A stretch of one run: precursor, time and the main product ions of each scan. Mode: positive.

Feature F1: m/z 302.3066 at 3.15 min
#1 59.0642/16%
#2 121.0312/5%
#3 123.0827/8%
#4 141.0898/1%
#5 149.0222/100%
#6 151.1276/2%
#7 181.9790/2%
#8 205.0113/5%
#9 206.9874/6%
#10 267.1883/2%
#11 285.1397/3%
#12 285.2064/5%
#13 302.3092/43%

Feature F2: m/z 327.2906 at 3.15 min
#1 55.0585/1%
#2 57.0371/2%
#3 57.0730/6%
#4 67.0567/2%
#5 71.0869/3%
#6 85.1023/2%
#7 95.0860/2%
#8 98.9835/2%
#9 149.0229/12%
#10 153.0677/2%
#11 174.9891/2%
#12 207.0758/1%
#13 250.9959/2%
#14 253.2513/2%
#15 302.1452/71%
#16 302.3054/17%
#17 310.2354/5%
#18 327.2889/100%

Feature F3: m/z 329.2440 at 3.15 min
#1 98.9821/2%
#2 149.0223/3%
#3 152.0615/2%
#4 174.9949/4%
#5 233.0394/2%
#6 251.0036/3%
#7 251.0411/2%
#8 271.2629/3%
#9 302.1433/44%
#10 302.3052/12%
#11 310.2400/2%
#12 312.3246/4%
#13 327.0746/11%
#14 327.1422/2%
#15 327.1757/2%
#16 327.2510/2%
#17 327.2888/100%
#18 329.2434/88%

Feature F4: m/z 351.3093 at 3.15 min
#1 99.0644/1%
#2 271.2633/1%
#3 302.1428/7%
#4 302.3048/2%
#5 310.2277/1%
#6 312.3231/2%
#7 327.0065/1%
#8 327.0778/2%
#9 327.1748/1%
#10 327.2027/1%
#11 327.2893/21%
#12 329.1607/2%
#13 329.1973/3%
#14 329.2405/28%
#15 329.2860/1%
#16 329.3003/1%
#17 333.2975/1%
#18 351.3078/100%

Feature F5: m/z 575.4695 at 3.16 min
#1 149.0214/2%
#2 205.0842/1%
#3 279.1587/2%
#4 280.1591/2%
#5 301.1401/6%
#6 351.3062/6%
#7 413.2657/100%
#8 516.3148/3%
#9 557.4567/2%

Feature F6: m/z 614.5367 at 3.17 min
#1 166.0226/2%
#2 219.1739/4%
#3 245.2273/1%
#4 263.2371/3%
#5 281.2469/8%
#6 299.2581/9%
#7 317.2678/11%
#8 384.1901/4%
#9 413.2633/10%
#10 516.3160/1%
#11 561.4827/3%
#12 575.3906/4%
#13 575.4608/4%
#14 579.4966/7%
#15 597.5131/6%
#16 602.3572/100%
#17 602.4830/7%

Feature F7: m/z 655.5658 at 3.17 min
#1 59.0625/3%
#2 245.2249/3%
#3 263.2368/6%
#4 281.2462/12%
#5 299.2562/15%
#6 317.2685/13%
#7 413.2665/7%
#8 561.4849/7%
#9 575.3938/4%
#10 575.4615/4%
#11 579.4943/13%
#12 597.5098/9%
#13 602.3552/100%
#14 602.4862/7%
#15 614.4436/7%
#16 614.5107/8%
#17 638.3078/9%
#18 655.5580/12%

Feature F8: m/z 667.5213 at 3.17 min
#1 281.2453/4%
#2 299.2558/8%
#3 317.2699/7%
#4 323.2258/5%
#5 327.2193/14%
#6 341.2363/20%
#7 345.2308/5%
#8 359.2468/5%
#9 579.4962/8%
#10 582.2478/4%
#11 597.5185/5%
#12 602.3534/69%
#13 607.4976/30%
#14 614.4481/5%
#15 638.3076/12%
#16 655.4742/5%
#17 655.5629/13%
#18 667.5201/100%

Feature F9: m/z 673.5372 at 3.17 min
#1 327.2207/17%
#2 329.2426/100%
#3 341.2365/28%
#4 345.2334/8%
#5 359.2468/9%
#6 367.2836/17%
#7 383.2469/4%
#8 389.2635/7%
#9 561.4920/3%
#10 597.5066/3%
#11 602.3571/33%
#12 607.4992/24%
#13 614.4453/3%
#14 631.5182/4%
#15 638.3126/7%
#16 655.5598/6%
#17 667.5195/90%
#18 673.5350/57%

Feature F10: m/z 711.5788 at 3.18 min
#1 327.2205/1%
#2 329.2429/27%
#3 341.2357/2%
#4 367.2820/100%
#5 389.2669/1%
#6 602.3560/5%
#7 607.4999/4%
#8 631.5182/1%
#9 651.5391/2%
#10 655.5616/1%
#11 667.5173/16%
#12 673.5271/17%
#13 711.5731/10%

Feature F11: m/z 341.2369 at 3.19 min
#1 123.1185/5%
#2 135.1208/3%
#3 149.1300/5%
#4 163.1447/6%
#5 167.0838/3%
#6 170.1193/3%
#7 177.1557/5%
#8 209.0622/3%
#9 256.2551/3%
#10 261.1313/8%
#11 303.3074/8%
#12 321.2008/9%
#13 321.3190/19%
#14 338.1956/7%
#15 338.2154/9%
#16 338.2325/10%
#17 338.2698/4%
#18 338.3409/100%

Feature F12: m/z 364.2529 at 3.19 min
#1 151.0956/11%
#2 152.0613/5%
#3 261.1031/7%
#4 261.1193/9%
#5 321.3165/17%
#6 323.2071/7%
#7 323.2277/19%
#8 329.2950/35%
#9 338.2183/21%
#10 338.2802/5%
#11 338.3421/100%
#12 341.0913/38%
#13 341.1588/12%
#14 341.2357/93%
#15 341.2987/17%
#16 347.3144/31%
#17 356.2173/14%
#18 359.2515/42%

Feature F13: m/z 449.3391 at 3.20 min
#1 59.0626/100%
#2 324.3249/1%
#3 329.2929/1%
#4 338.3432/3%
#5 341.2386/6%
#6 351.2370/2%
#7 352.2426/1%
#8 359.2457/2%
#9 364.3264/1%
#10 367.2817/5%
#11 368.2295/2%
#12 368.2847/87%
#13 369.1802/1%
#14 369.2320/1%
#15 369.2895/22%
#16 389.2598/1%
#17 449.3386/44%

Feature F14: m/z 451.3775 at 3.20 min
#1 59.0635/11%
#2 60.0635/1%
#3 324.3374/3%
#4 338.3396/3%
#5 341.2352/4%
#6 351.2376/3%
#7 361.2776/2%
#8 364.2939/3%
#9 367.2817/14%
#10 368.2864/100%
#11 369.2322/2%
#12 369.2900/28%
#13 369.3887/3%
#14 389.2628/4%
#15 389.2878/1%
#16 407.2618/2%
#17 449.3372/90%
#18 451.3730/77%

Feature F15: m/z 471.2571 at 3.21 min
#1 328.3034/4%
#2 338.3445/3%
#3 341.2380/3%
#4 367.2814/10%
#5 368.2858/61%
#6 369.2890/15%
#7 369.3246/4%
#8 389.2663/2%
#9 413.2663/5%
#10 434.3618/2%
#11 449.1329/3%
#12 449.3383/58%
#13 451.2180/3%
#14 451.2647/4%
#15 451.3203/4%
#16 451.3734/100%
#17 454.3060/3%
#18 471.2512/32%

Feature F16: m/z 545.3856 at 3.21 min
#1 165.0908/4%
#2 191.1056/8%
#3 211.0999/2%
#4 235.0994/2%
#5 253.1047/6%
#6 271.1189/7%
#7 295.2207/3%
#8 367.2836/2%
#9 368.2849/10%
#10 369.2900/3%
#11 449.3397/13%
#12 451.3718/18%
#13 471.2560/11%
#14 471.3375/3%
#15 523.4025/16%
#16 540.4088/5%
#17 540.4336/12%
#18 545.3862/100%

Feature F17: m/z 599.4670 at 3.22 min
#1 149.0224/3%
#2 184.0727/1%
#3 205.0857/3%
#4 219.1731/18%
#5 220.1770/20%
#6 221.1794/8%
#7 279.1592/7%
#8 369.3372/1%
#9 515.3098/16%
#10 534.3939/3%
#11 545.3881/6%
#12 552.4025/38%
#13 557.4635/2%
#14 574.3857/37%
#15 574.4498/8%
#16 581.4500/1%
#17 582.3789/2%
#18 599.4626/100%

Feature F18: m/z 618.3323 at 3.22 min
#1 219.1736/14%
#2 220.1775/15%
#3 221.1832/6%
#4 279.1575/1%
#5 515.3177/6%
#6 534.3884/1%
#7 545.3882/3%
#8 546.4993/1%
#9 552.4013/21%
#10 574.3859/15%
#11 574.4559/4%
#12 581.4567/1%
#13 582.3821/2%
#14 599.3952/8%
#15 599.4653/100%
#16 618.3293/80%

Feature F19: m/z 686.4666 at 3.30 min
#1 149.0230/39%
#2 167.0336/10%
#3 184.0733/1%
#4 205.0863/10%
#5 261.1491/2%
#6 279.1597/41%
#7 296.2910/2%
#8 301.1398/57%
#9 391.2840/100%
#10 543.4862/1%
#11 561.4907/6%
#12 579.2973/10%
#13 579.4257/27%
#14 579.5071/9%
#15 651.4830/1%

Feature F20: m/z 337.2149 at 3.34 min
#1 59.0626/80%
#2 149.0205/3%
#3 205.0869/2%
#4 284.2947/14%
#5 300.1889/2%
#6 301.1409/100%
#7 309.2328/3%
#8 337.2120/8%

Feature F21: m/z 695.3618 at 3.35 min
#1 59.0624/5%
#2 337.0223/1%
#3 353.1885/3%
#4 393.0884/2%
#5 525.1940/3%
#6 580.5368/2%
#7 581.2648/11%
#8 637.3194/100%
#9 654.3422/16%

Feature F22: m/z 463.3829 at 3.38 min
#1 177.0890/19%
#2 221.1413/7%
#3 231.1537/7%
#4 261.1163/8%
#5 301.1456/7%
#6 395.2639/69%
#7 403.3496/14%
#8 405.3719/26%
#9 412.2135/7%
#10 412.2887/65%
#11 423.3921/13%
#12 427.3580/9%
#13 440.2853/100%
#14 440.3235/91%
#15 440.4402/13%
#16 445.3622/22%
#17 445.3824/7%
#18 463.3784/78%

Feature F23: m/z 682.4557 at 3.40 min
#1 59.0624/21%
#2 119.0846/10%
#3 283.1720/25%
#4 395.2664/9%
#5 412.2868/9%
#6 433.3603/6%
#7 440.2841/20%
#8 440.3162/16%
#9 445.3712/13%
#10 451.3653/19%
#11 451.4041/8%
#12 463.3753/35%
#13 468.2803/18%
#14 468.3219/56%
#15 468.3869/54%
#16 531.2718/7%
#17 665.3526/9%
#18 682.4539/100%

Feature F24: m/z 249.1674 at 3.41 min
#1 59.0488/2%
#2 115.0728/5%
#3 124.0950/1%
#4 128.9529/10%
#5 132.1427/1%
#6 166.1364/1%
#7 179.1082/24%
#8 203.1239/3%
#9 235.1681/100%

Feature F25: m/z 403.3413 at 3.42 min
#1 157.1033/4%
#2 218.1088/5%
#3 235.1728/10%
#4 301.1412/37%
#5 333.2720/6%
#6 365.2107/8%
#7 380.2215/5%
#8 380.2787/14%
#9 382.2474/18%
#10 382.2973/12%
#11 382.3189/6%
#12 383.2333/9%
#13 383.2607/4%
#14 383.2865/6%
#15 383.3297/100%
#16 385.3283/10%
#17 385.3430/6%
#18 403.3447/8%

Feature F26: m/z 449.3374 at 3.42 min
#1 59.0627/100%
#2 175.1317/2%
#3 233.1758/1%
#4 301.1429/7%
#5 382.2623/1%
#6 383.3311/4%
#7 413.2680/100%
#8 413.3410/1%
#9 425.3159/8%
#10 442.3079/1%
#11 442.3395/7%
#12 449.3363/38%

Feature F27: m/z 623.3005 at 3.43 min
#1 59.0626/6%
#2 171.0283/3%
#3 301.1415/4%
#4 317.3308/2%
#5 335.3306/2%
#6 383.3163/2%
#7 413.2655/100%
#8 425.3375/3%
#9 442.3250/2%
#10 442.3415/5%
#11 449.3404/32%
#12 449.3737/5%
#13 454.2873/4%
#14 454.3160/3%
#15 454.3476/2%
#16 514.3583/3%
#17 514.4130/5%
#18 623.3033/18%

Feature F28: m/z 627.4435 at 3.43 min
#1 59.0628/6%
#2 301.1407/5%
#3 383.3338/3%
#4 413.2670/100%
#5 425.2567/3%
#6 425.3043/6%
#7 449.3359/38%
#8 454.3041/11%
#9 497.3964/5%
#10 514.2757/3%
#11 514.3082/5%
#12 514.3868/10%
#13 514.4311/6%
#14 623.3016/29%
#15 623.3349/4%
#16 623.3845/12%
#17 623.4489/11%
#18 627.4413/14%

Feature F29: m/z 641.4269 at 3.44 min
#1 59.0615/4%
#2 219.1751/9%
#3 301.1410/7%
#4 413.2693/100%
#5 425.3142/5%
#6 449.3400/42%
#7 454.2960/8%
#8 479.3723/4%
#9 514.2892/5%
#10 514.3260/5%
#11 567.3814/6%
#12 583.4213/5%
#13 623.3054/28%
#14 623.4066/9%
#15 623.4507/13%
#16 627.3348/5%
#17 627.4445/24%
#18 641.4240/7%

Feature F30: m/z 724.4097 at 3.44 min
#1 88.1121/8%
#2 219.1698/14%
#3 301.1353/8%
#4 413.2679/100%
#5 449.3333/27%
#6 449.3633/7%
#7 454.2931/11%
#8 514.2892/13%
#9 514.4020/7%
#10 623.2920/28%
#11 623.3138/13%
#12 623.4301/11%
#13 623.4666/6%
#14 627.4487/48%
#15 627.5261/11%
#16 641.4713/45%
#17 641.5383/6%
#18 724.4022/8%

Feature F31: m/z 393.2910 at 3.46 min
#1 57.0728/3%
#2 71.0859/5%
#3 147.0667/4%
#4 149.0223/100%
#5 150.0259/95%
#6 151.0276/57%
#7 167.0323/15%
#8 168.0374/16%
#9 169.0384/9%
#10 241.1795/3%
#11 259.1924/9%
#12 280.1653/7%
#13 281.1659/9%
#14 371.2263/4%
#15 371.3165/32%
#16 388.2506/6%
#17 388.3429/3%
#18 393.2963/70%

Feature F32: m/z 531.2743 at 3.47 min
#1 119.0851/74%
#2 133.0645/20%
#3 149.0240/4%
#4 150.0250/4%
#5 243.1028/4%
#6 263.1297/7%
#7 307.1148/10%
#8 363.1760/15%
#9 371.3156/8%
#10 393.2968/32%
#11 397.1978/9%
#12 411.1813/5%
#13 417.3710/4%
#14 419.2410/7%
#15 475.3069/17%
#16 492.3384/8%
#17 492.4053/18%
#18 531.2748/100%

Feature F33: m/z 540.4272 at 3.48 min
#1 133.0652/5%
#2 165.0906/14%
#3 191.1057/34%
#4 207.1011/7%
#5 211.0971/9%
#6 235.0948/11%
#7 251.1983/6%
#8 253.1075/25%
#9 271.1178/23%
#10 363.1724/5%
#11 393.2977/12%
#12 397.2025/9%
#13 475.3005/10%
#14 492.4037/12%
#15 523.4003/50%
#16 531.2754/100%
#17 531.4401/12%
#18 540.4285/76%

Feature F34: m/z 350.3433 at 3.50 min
#1 146.0622/13%
#2 149.0189/5%
#3 151.0929/9%
#4 154.1177/4%
#5 173.1135/4%
#6 175.1308/3%
#7 179.1780/3%
#8 203.1280/3%
#9 279.1467/4%
#10 279.1884/3%
#11 289.2054/6%
#12 307.1658/5%
#13 307.2111/18%
#14 324.2350/100%
#15 324.2781/6%
#16 324.3255/95%
#17 333.2999/4%
#18 350.3427/100%

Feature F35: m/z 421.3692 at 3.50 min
#1 59.0605/3%
#2 143.1247/3%
#3 151.0933/3%
#4 173.1164/2%
#5 203.1270/3%
#6 289.1997/8%
#7 293.0121/3%
#8 307.2099/6%
#9 324.1940/5%
#10 324.2319/40%
#11 324.2679/2%
#12 324.3252/38%
#13 333.2970/5%
#14 333.3135/4%
#15 350.1765/3%
#16 350.2182/6%
#17 350.3408/100%
#18 403.3665/2%

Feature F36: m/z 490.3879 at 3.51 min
#1 100.1122/8%
#2 267.0385/5%
#3 324.2320/35%
#4 324.2629/7%
#5 324.3229/41%
#6 333.3083/7%
#7 350.1878/6%
#8 350.2275/5%
#9 350.3422/100%
#10 403.3605/8%
#11 421.2271/12%
#12 421.2513/12%
#13 421.2822/8%
#14 421.3267/45%
#15 421.3616/18%
#16 455.3220/5%
#17 455.3452/7%
#18 490.3936/41%

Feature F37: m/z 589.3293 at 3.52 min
#1 59.0621/33%
#2 324.1994/2%
#3 324.2399/6%
#4 324.3265/6%
#5 350.3386/18%
#6 421.2384/4%
#7 421.2753/2%
#8 421.3116/3%
#9 421.3360/9%
#10 421.3811/2%
#11 455.3241/2%
#12 490.2360/2%
#13 490.2765/4%
#14 490.3229/5%
#15 490.3459/3%
#16 490.3932/13%
#17 490.4253/4%
#18 589.3279/100%

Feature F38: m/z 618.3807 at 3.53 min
#1 88.1129/3%
#2 324.2426/3%
#3 324.3257/3%
#4 350.3445/9%
#5 411.3004/2%
#6 421.3235/6%
#7 455.3562/3%
#8 490.2936/6%
#9 490.3588/2%
#10 490.3951/7%
#11 531.2599/2%
#12 589.2697/3%
#13 589.3284/100%
#14 589.3888/5%
#15 589.4221/9%
#16 589.4481/12%
#17 589.4828/7%
#18 618.3774/17%

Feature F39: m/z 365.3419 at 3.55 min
#1 59.0600/5%
#2 109.1022/4%
#3 149.0215/6%
#4 175.1347/10%
#5 285.1644/6%
#6 290.2003/4%
#7 309.2269/100%
#8 320.2917/6%
#9 325.2032/5%
#10 325.2314/4%
#11 325.3280/31%
#12 326.1723/6%
#13 326.2003/4%
#14 326.2589/13%
#15 326.3053/4%
#16 326.3337/10%
#17 326.3659/6%
#18 365.3425/31%

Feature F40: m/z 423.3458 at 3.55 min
#1 149.0202/2%
#2 151.0935/1%
#3 233.1733/1%
#4 285.1631/3%
#5 309.2260/25%
#6 320.2899/2%
#7 320.3088/1%
#8 325.1607/2%
#9 325.2990/3%
#10 325.3273/6%
#11 326.2597/2%
#12 326.3255/3%
#13 365.1362/13%
#14 365.2119/2%
#15 365.2325/1%
#16 365.2651/5%
#17 365.3307/19%
#18 423.3466/100%

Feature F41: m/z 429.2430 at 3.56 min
#1 59.0626/3%
#2 165.0893/11%
#3 309.2267/9%
#4 325.2260/1%
#5 325.3271/3%
#6 326.2679/1%
#7 365.1326/4%
#8 365.2065/1%
#9 365.2622/3%
#10 365.2997/2%
#11 365.3283/2%
#12 365.3456/3%
#13 405.3646/2%
#14 412.3424/1%
#15 421.9843/1%
#16 423.2542/3%
#17 423.3444/100%
#18 429.2409/25%

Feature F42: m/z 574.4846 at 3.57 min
#1 149.0221/35%
#2 205.0856/22%
#3 277.2153/6%
#4 279.1581/56%
#5 279.2339/9%
#6 311.2951/2%
#7 423.3434/24%
#8 429.2394/13%
#9 429.3239/1%
#10 429.3600/2%
#11 437.3488/3%
#12 460.4081/2%
#13 473.3584/2%
#14 478.2464/2%
#15 478.3867/100%
#16 521.4329/3%
#17 539.4383/4%
#18 557.4556/29%

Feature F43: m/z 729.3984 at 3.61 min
#1 59.0625/7%
#2 149.0221/1%
#3 177.1265/1%
#4 301.1436/2%
#5 339.2811/1%
#6 365.3386/12%
#7 366.3502/1%
#8 383.3433/39%
#9 391.2876/1%
#10 392.2952/1%
#11 401.1772/2%
#12 401.2121/11%
#13 401.2578/1%
#14 401.2863/2%
#15 401.3416/52%
#16 546.4413/1%
#17 727.0737/1%
#18 729.3995/100%

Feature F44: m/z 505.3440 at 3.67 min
#1 59.0620/4%
#2 149.1312/2%
#3 240.2285/1%
#4 254.2490/1%
#5 256.2636/6%
#6 282.2712/1%
#7 303.3044/7%
#8 321.1908/3%
#9 321.3151/13%
#10 338.1669/1%
#11 338.2175/12%
#12 338.2539/1%
#13 338.2713/2%
#14 338.3424/100%
#15 339.7243/2%
#16 447.3954/2%
#17 470.3570/1%
#18 505.3397/20%

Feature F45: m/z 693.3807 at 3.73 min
#1 59.0632/2%
#2 271.2028/2%
#3 301.1381/6%
#4 302.1458/6%
#5 303.1497/3%
#6 413.2640/7%
#7 414.2703/17%
#8 415.2719/14%
#9 467.1305/2%
#10 523.2009/4%
#11 523.2271/2%
#12 564.3785/1%
#13 564.4376/100%
#14 579.2641/4%
#15 618.4453/2%
#16 635.3298/29%
#17 635.4254/22%
#18 635.5292/8%

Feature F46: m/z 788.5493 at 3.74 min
#1 184.0724/17%
#2 301.1411/2%
#3 302.1447/2%
#4 303.1447/1%
#5 413.2668/3%
#6 414.2695/6%
#7 415.2706/5%
#8 564.4385/16%
#9 579.2574/1%
#10 635.3265/5%
#11 635.3895/1%
#12 635.4241/2%
#13 635.4706/1%
#14 693.3826/10%
#15 693.4338/3%
#16 693.4765/3%
#17 770.5352/1%
#18 788.5433/100%

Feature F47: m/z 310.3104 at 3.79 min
#1 57.0709/2%
#2 59.0516/7%
#3 69.0732/3%
#4 72.0822/2%
#5 87.0444/2%
#6 101.0599/20%
#7 149.0203/11%
#8 159.0611/5%
#9 159.0728/2%
#10 159.0981/2%
#11 175.1316/2%
#12 181.0481/2%
#13 233.1330/2%
#14 237.1027/2%
#15 237.1130/1%
#16 250.1802/3%
#17 293.1924/50%
#18 310.3089/100%

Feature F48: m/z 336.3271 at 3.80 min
#1 119.0876/3%
#2 135.1180/3%
#3 151.0965/2%
#4 224.2093/2%
#5 225.1349/2%
#6 228.2215/2%
#7 237.1111/5%
#8 293.1953/39%
#9 301.2878/4%
#10 310.1262/2%
#11 310.1688/4%
#12 310.2039/3%
#13 310.2247/10%
#14 310.2706/4%
#15 310.3103/100%
#16 319.2951/11%
#17 319.3185/4%
#18 336.3262/33%

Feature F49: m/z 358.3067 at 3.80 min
#1 274.9750/8%
#2 292.9790/7%
#3 293.1933/33%
#4 301.2871/6%
#5 309.2703/6%
#6 310.1841/8%
#7 310.2233/9%
#8 310.3111/100%
#9 319.2974/29%
#10 336.1300/26%
#11 336.2117/8%
#12 336.2380/7%
#13 336.3247/57%
#14 340.3553/6%
#15 341.0939/62%
#16 341.1208/6%
#17 341.3004/10%
#18 358.3098/27%

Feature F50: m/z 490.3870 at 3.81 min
#1 100.1119/5%
#2 274.9729/4%
#3 292.9876/6%
#4 293.1962/8%
#5 310.3105/26%
#6 319.2947/5%
#7 336.1297/6%
#8 336.3275/16%
#9 340.3545/3%
#10 341.0964/34%
#11 341.2213/3%
#12 341.2921/3%
#13 341.3117/3%
#14 358.1975/5%
#15 358.3133/11%
#16 358.3685/100%
#17 455.3477/4%
#18 490.3912/20%

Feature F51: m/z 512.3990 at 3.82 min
#1 133.0856/17%
#2 293.1919/9%
#3 310.3066/22%
#4 323.3310/10%
#5 327.2018/44%
#6 336.3286/15%
#7 341.0933/26%
#8 358.3672/100%
#9 379.3523/22%
#10 421.3710/41%
#11 431.3417/10%
#12 449.3591/17%
#13 467.3730/23%
#14 477.3588/15%
#15 490.2965/24%
#16 490.3915/54%
#17 495.3579/12%
#18 495.3839/26%

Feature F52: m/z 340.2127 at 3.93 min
#1 59.0503/1%
#2 123.1161/2%
#3 128.0521/30%
#4 160.0244/2%
#5 162.0402/6%
#6 263.1888/2%
#7 295.1965/2%
#8 311.3393/1%
#9 312.1778/1%
#10 312.3263/100%
#11 323.2059/3%
#12 340.2125/96%

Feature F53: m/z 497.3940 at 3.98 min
#1 59.0623/18%
#2 297.2810/14%
#3 315.3041/14%
#4 333.3142/30%
#5 335.3415/4%
#6 351.3273/42%
#7 361.3174/13%
#8 379.3204/10%
#9 395.3601/10%
#10 414.2653/4%
#11 415.2755/24%
#12 421.3398/5%
#13 430.2486/6%
#14 430.3917/78%
#15 439.3444/100%
#16 456.3126/10%
#17 456.3702/36%
#18 497.3921/33%

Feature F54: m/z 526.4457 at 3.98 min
#1 88.1125/41%
#2 297.2796/15%
#3 315.3012/13%
#4 333.3164/45%
#5 351.3270/40%
#6 361.3070/13%
#7 379.3245/12%
#8 395.3427/12%
#9 415.2759/28%
#10 421.3481/11%
#11 430.3900/90%
#12 439.3450/100%
#13 456.3654/56%
#14 462.4001/16%
#15 497.2939/23%
#16 497.3224/15%
#17 497.3965/98%
#18 526.4450/68%

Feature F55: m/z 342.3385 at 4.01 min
#1 57.0713/6%
#2 125.0973/6%
#3 131.0744/6%
#4 135.1219/12%
#5 185.1511/5%
#6 199.1720/4%
#7 213.1749/6%
#8 241.2144/6%
#9 269.2391/6%
#10 291.1766/5%
#11 301.1399/100%
#12 301.1639/6%
#13 307.2992/6%
#14 325.1273/5%
#15 325.1594/5%
#16 325.1813/8%
#17 325.2036/9%
#18 325.3190/62%

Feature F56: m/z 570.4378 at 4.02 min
#1 149.0202/8%
#2 177.0892/31%
#3 251.0440/7%
#4 301.1408/28%
#5 307.1084/12%
#6 325.3119/12%
#7 363.1696/12%
#8 363.1895/7%
#9 391.2878/6%
#10 419.2384/17%
#11 445.2603/6%
#12 445.3064/15%
#13 475.3020/28%
#14 492.3162/7%
#15 492.3470/7%
#16 492.4062/100%
#17 535.4737/9%
#18 570.4354/34%

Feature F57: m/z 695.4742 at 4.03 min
#1 209.1514/2%
#2 219.1719/11%
#3 261.2198/2%
#4 279.2317/53%
#5 375.3249/3%
#6 417.3703/2%
#7 447.3491/4%
#8 492.4031/5%
#9 523.4525/5%
#10 541.4623/14%
#11 559.4679/100%
#12 570.4399/4%
#13 576.3913/2%
#14 576.5004/72%
#15 580.5369/20%
#16 678.4387/3%
#17 678.4633/2%
#18 695.4712/10%

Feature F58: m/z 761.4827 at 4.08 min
#1 179.1058/4%
#2 203.1422/1%
#3 219.1743/79%
#4 537.4258/1%
#5 571.3975/13%
#6 632.3376/1%
#7 688.3969/3%
#8 744.4603/9%
#9 761.4879/100%

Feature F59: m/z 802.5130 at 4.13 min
#1 59.0630/3%
#2 184.0726/4%
#3 413.2632/1%
#4 764.5461/1%
#5 782.4155/66%
#6 782.5711/20%
#7 784.5778/6%
#8 785.4839/1%
#9 802.5099/100%

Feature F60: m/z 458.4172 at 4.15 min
#1 88.1119/9%
#2 147.0655/3%
#3 156.1373/4%
#4 174.1482/12%
#5 241.1800/7%
#6 259.1912/11%
#7 297.2805/17%
#8 370.1425/2%
#9 371.2024/3%
#10 371.3177/48%
#11 388.2037/2%
#12 388.2445/3%
#13 388.3410/4%
#14 388.3598/3%
#15 395.3572/3%
#16 413.3633/2%
#17 430.2399/3%
#18 430.3896/100%

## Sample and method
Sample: method: QTOF positive mode; run type: pooled QC
Dataset: Metabolomics Workbench ST000681 - GNPS - Retinal tissue knockout to study efflux of cholesterol (AGCA1/G1 double KO - TY and LysM cre)
